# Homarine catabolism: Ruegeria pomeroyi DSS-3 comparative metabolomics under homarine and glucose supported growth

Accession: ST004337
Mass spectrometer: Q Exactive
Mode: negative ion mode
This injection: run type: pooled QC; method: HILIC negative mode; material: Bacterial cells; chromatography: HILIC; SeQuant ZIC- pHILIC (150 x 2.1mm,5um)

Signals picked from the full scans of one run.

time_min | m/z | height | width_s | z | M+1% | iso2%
0.09 | 112.0392 | 3.2e5 | 4 | - | - | -
0.09 | 115.0389 | 3.0e5 | 4 | - | - | -
0.09 | 97.0031 | 2.7e5 | 3 | - | - | -
0.09 | 126.0186 | 2.5e5 | 8 | - | - | -
0.09 | 116.0341 | 2.3e5 | 6 | - | - | -
0.09 | 96.0555 | 2.0e5 | 20 | - | - | -
0.09 | 129.0546 | 2.0e5 | 4 | - | - | -
0.09 | 99.0552 | 1.8e5 | 8 | - | - | -
0.09 | 89.0232 | 1.7e5 | 5 | - | - | -
0.09 | 115.0025 | 1.7e5 | 10 | - | - | -
0.09 | 71.0238 | 9.9e4 | 6 | - | - | -
0.09 | 146.0238 | 7.0e4 | 8 | - | - | -
0.09 | 123.7680 | 3.7e4 | 22 | - | - | -
0.11 | 124.0869 | 9.2e4 | 7 | - | - | -
0.13 | 112.0141 | 2.3e5 | 6 | - | - | -
0.13 | 299.2591 | 2.0e5 | 4 | - | - | -
0.13 | 214.0815 | 1.3e5 | 7 | - | - | -
0.13 | 63.9913 | 8.0e4 | 8 | - | - | -
0.13 | 84.0443 | 7.7e4 | 7 | - | - | -
0.13 | 95.0602 | 5.3e4 | 31 | - | - | -
0.14 | 102.0549 | 1.7e5 | 58 | - | - | -
0.17 | 258.9211 | 4.4e4 | 23 | - | - | -
0.19 | 146.0715 | 1.4e5 | 15 | - | - | -
0.19 | 92.0494 | 7.9e4 | 13 | - | - | -
0.19 | 216.0887 | 7.6e4 | 13 | - | - | -
0.19 | 156.0558 | 5.7e4 | 40 | - | - | -
0.19 | 108.0385 | 5.6e4 | 11 | - | - | -
0.19 | 165.0773 | 5.4e4 | 32 | - | - | -
0.19 | 228.0888 | 5.1e4 | 10 | - | - | -
0.19 | 230.1045 | 4.9e4 | 9 | - | - | -
0.19 | 117.0447 | 4.8e4 | 9 | - | - | -
0.19 | 337.3308 | 3.4e4 | 5 | - | - | -
0.21 | 115.0753 | 1.6e5 | 10 | - | - | -
0.23 | 157.0149 | 3.1e5 | 517 | - | - | -
0.24 | 133.0509 | 3.3e5 | 15 | - | - | -
0.24 | 147.0667 | 2.5e5 | 15 | - | - | -
0.24 | 122.0348 | 2.1e5 | 4 | - | - | -
0.24 | 162.0777 | 1.3e5 | 12 | - | - | -
0.24 | 173.0824 | 1.2e5 | 17 | - | - | -
0.24 | 198.0780 | 1.1e5 | 8 | - | - | -
